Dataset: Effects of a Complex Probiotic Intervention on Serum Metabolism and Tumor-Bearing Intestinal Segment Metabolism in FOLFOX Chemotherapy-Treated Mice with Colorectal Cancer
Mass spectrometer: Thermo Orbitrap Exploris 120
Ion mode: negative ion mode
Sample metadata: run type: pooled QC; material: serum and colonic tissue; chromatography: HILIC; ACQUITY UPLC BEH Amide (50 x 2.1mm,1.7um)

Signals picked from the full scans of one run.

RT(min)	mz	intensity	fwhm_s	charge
1.83	638.437	6.0e5	5	-
1.83	662.361	4.8e5	4	-
1.83	211.108	4.6e5	21	-
1.83	182.012	4.4e5	3	-
1.83	614.395	3.6e5	5	-
1.83	612.382	3.5e5	5	1
1.83	517.255	3.2e5	12	-
1.83	216.123	3.1e5	3	-
1.83	631.252	2.8e5	3	-
1.83	664.453	2.3e5	4	-
1.83	325.183	2.1e5	11	-
1.83	552.282	2.0e5	4	-
1.83	154.036	1.8e5	10	-
1.84	588.258	9.5e5	4	1
1.84	273.170	9.2e5	4	-
1.84	156.990	7.4e5	18	-
1.84	636.303	6.4e5	4	-
1.84	604.233	6.2e5	4	-
1.84	598.370	6.0e5	6	-
1.84	155.001	5.8e5	11	-
1.84	123.902	4.2e5	21	-
1.84	606.231	4.2e5	3	-
1.84	615.278	3.9e5	5	-
1.84	636.419	3.8e5	4	-
1.84	608.355	3.4e5	4	-
1.84	134.865	2.4e5	15	-
1.84	588.360	2.3e5	5	-
1.84	264.056	2.0e5	3	-
1.84	630.274	2.0e5	3	-
1.84	116.071	1.6e5	7	-
1.84	311.167	1.5e5	9	-
1.84	1046.626	1.5e5	3	-
1.85	660.347	1.3e6	4	1
1.85	151.006	1.2e6	4	-
1.85	1019.606	9.9e5	4	1
1.85	226.082	8.8e5	5	-
1.85	612.302	7.4e5	4	1
1.85	262.059	6.1e5	4	-
1.85	676.322	6.0e5	4	-
1.85	1043.605	5.3e5	5	1
1.85	217.061	4.0e5	9	-
1.85	628.278	4.0e5	3	-
1.85	113.024	3.7e5	18	-
1.85	286.103	3.3e5	3	-
1.85	564.329	3.1e5	4	-
1.85	652.278	3.1e5	4	-
1.85	757.389	2.9e5	3	-
1.85	712.331	2.6e5	4	-
1.85	269.247	2.2e5	39	-
1.85	570.336	2.1e5	7	-
1.85	618.275	1.8e5	3	-
1.85	663.316	1.6e5	3	-
1.85	577.332	1.3e5	4	-
1.86	636.347	1.6e6	5	1
1.86	1124.638	8.2e5	3	1
1.86	277.082	7.4e5	3	-
1.86	652.321	6.3e5	3	1
1.86	461.107	6.0e5	3	-
1.86	231.076	5.7e5	3	-
1.86	1123.632	5.5e5	8	-
1.86	161.081	4.6e5	3	-
1.86	138.055	4.5e5	3	-
1.86	684.302	4.0e5	3	-
1.86	528.284	4.0e5	4	-
1.86	659.510	3.4e5	5	-
1.86	928.565	2.7e5	3	-
1.86	172.957	2.6e5	7	-
1.86	670.369	2.5e5	3	-
1.86	197.092	1.8e5	7	-
1.86	299.072	1.7e5	3	-
1.86	690.324	1.5e5	5	-
1.86	279.242	1.3e5	4	-
1.88	1049.682	1.7e6	3	1
1.88	552.307	1.4e6	5	1
1.88	610.406	1.3e6	5	1
1.88	1145.679	1.2e6	5	1
1.88	552.329	1.1e6	5	1
1.88	708.347	8.8e5	4	1
1.88	156.066	7.7e5	3	-
1.88	572.348	7.4e5	4	1
1.88	201.025	6.8e5	13	-
1.88	630.373	6.4e5	5	1
1.88	995.607	5.8e5	3	1
1.88	303.144	5.3e5	3	-
1.88	724.322	4.4e5	4	1
1.88	1148.638	3.5e5	3	-
1.88	235.972	3.2e5	9	-
1.88	1194.679	2.9e5	3	-
1.88	599.370	2.8e5	5	-
1.88	297.206	2.7e5	7	-
1.88	125.899	2.6e5	20	-
1.88	450.298	2.6e5	3	-
1.88	541.329	2.4e5	7	-
1.88	295.227	2.2e5	11	-
1.88	700.276	2.2e5	3	-
1.88	111.020	1.8e5	8	-
1.89	684.346	9.1e5	3	1
1.89	1055.661	6.9e5	6	1
1.89	1127.656	5.7e5	3	-
1.89	460.282	5.1e5	4	-
1.89	80.965	4.7e5	4	-
1.89	611.369	4.7e5	4	-
1.89	700.320	4.5e5	4	-
1.89	496.246	3.8e5	18	-
1.89	482.313	3.2e5	5	-
1.89	309.206	3.2e5	4	-
1.89	1023.636	2.7e5	3	-
1.89	612.329	2.2e5	3	-
1.89	646.366	2.1e5	3	-
1.89	522.354	2.1e5	3	-
1.90	1101.650	1.8e6	2	1
1.90	1169.678	1.5e6	3	1
1.90	664.378	1.3e6	3	1
1.90	98.504	1.2e6	4	-
1.90	869.551	7.3e5	3	-
1.90	777.572	6.4e5	4	1
1.90	680.352	6.1e5	3	-
1.90	288.618	5.9e5	2	-
1.90	610.370	4.6e5	9	-
1.90	640.332	4.1e5	2	-
1.90	109.040	3.4e5	7	-
1.90	205.159	1.6e5	10	-
1.91	98.617	1.8e6	2	-
1.91	1147.693	1.7e6	3	1
1.91	1079.668	1.7e6	3	1
1.91	176.038	1.1e6	3	-
1.91	565.360	8.0e5	3	-
1.91	594.375	7.3e5	5	-
1.91	158.060	6.6e5	18	-
1.91	99.008	3.9e5	7	-
1.91	237.089	3.0e5	3	-
1.92	101.061	1.2e6	3	-
1.92	897.543	1.1e6	3	1
1.92	674.385	8.1e5	3	1
1.92	297.242	3.0e5	20	-
1.92	102.038	2.3e5	13	-
1.93	1037.579	1.6e6	3	-
1.93	293.175	1.2e6	20	-
1.93	221.389	1.2e6	3	-
1.93	600.327	1.2e6	5	-
1.93	98.729	1.1e6	3	-
1.93	98.282	1.1e6	3	-
1.93	886.696	9.5e5	3	-
1.93	967.549	9.2e5	3	-
1.93	672.371	5.7e5	5	-
1.93	219.174	4.1e5	16	-
1.94	452.277	1.3e6	5	1
1.94	284.266	8.5e5	39	-
1.94	327.232	4.1e5	37	-
1.94	854.494	3.9e5	5	-
1.94	88.004	3.0e5	11	-
1.94	88.040	2.7e5	17	-
1.95	214.021	1.6e6	5	-
1.95	566.345	1.6e6	4	1
1.95	855.498	8.2e5	3	-
1.95	565.330	4.3e5	3	-
1.95	248.092	4.3e5	7	-
1.95	152.022	4.1e5	4	-
1.95	227.201	3.2e5	22	-
1.95	236.104	3.1e5	9	-
1.95	205.028	2.8e5	19	-
1.95	520.245	2.5e5	15	-
1.96	1043.605	1.8e6	3	1
1.96	537.329	1.6e6	5	1
1.96	676.309	1.4e6	3	-
1.96	98.024	1.4e6	16	-
1.96	1009.611	1.2e6	3	1
1.96	670.355	1.1e6	3	1
1.96	249.087	1.0e6	2	-
1.96	564.329	6.9e5	3	-
1.96	830.494	5.4e5	4	-
1.96	433.234	5.0e5	4	-
1.96	275.022	4.0e5	3	-
1.96	661.350	3.6e5	5	-
1.96	788.413	3.2e5	4	-
1.96	217.061	2.4e5	4	-
1.97	576.329	1.8e6	5	1
1.97	95.504	1.5e6	3	-
1.97	95.839	1.4e6	3	-
1.97	119.298	7.1e5	3	-
1.97	119.409	4.8e5	3	-
1.97	254.033	4.2e5	3	-
1.97	304.235	3.2e5	3	-
1.97	277.216	2.9e5	18	-
1.97	223.081	2.9e5	4	-
1.97	546.315	2.8e5	3	-
1.97	210.016	2.7e5	3	-
1.97	235.973	1.7e5	9	-
1.97	177.040	1.5e5	5	-
1.99	116.631	9.5e5	3	-
1.99	282.251	9.0e5	84	-
1.99	138.587	5.7e5	4	-
1.99	133.050	5.5e5	3	-
1.99	303.049	5.5e5	5	-
1.99	116.742	5.3e5	3	-
1.99	503.295	5.2e5	3	-
1.99	1071.659	4.8e5	3	1
1.99	214.107	4.7e5	11	-
1.99	800.378	4.5e5	3	-
1.99	494.322	4.4e5	7	-
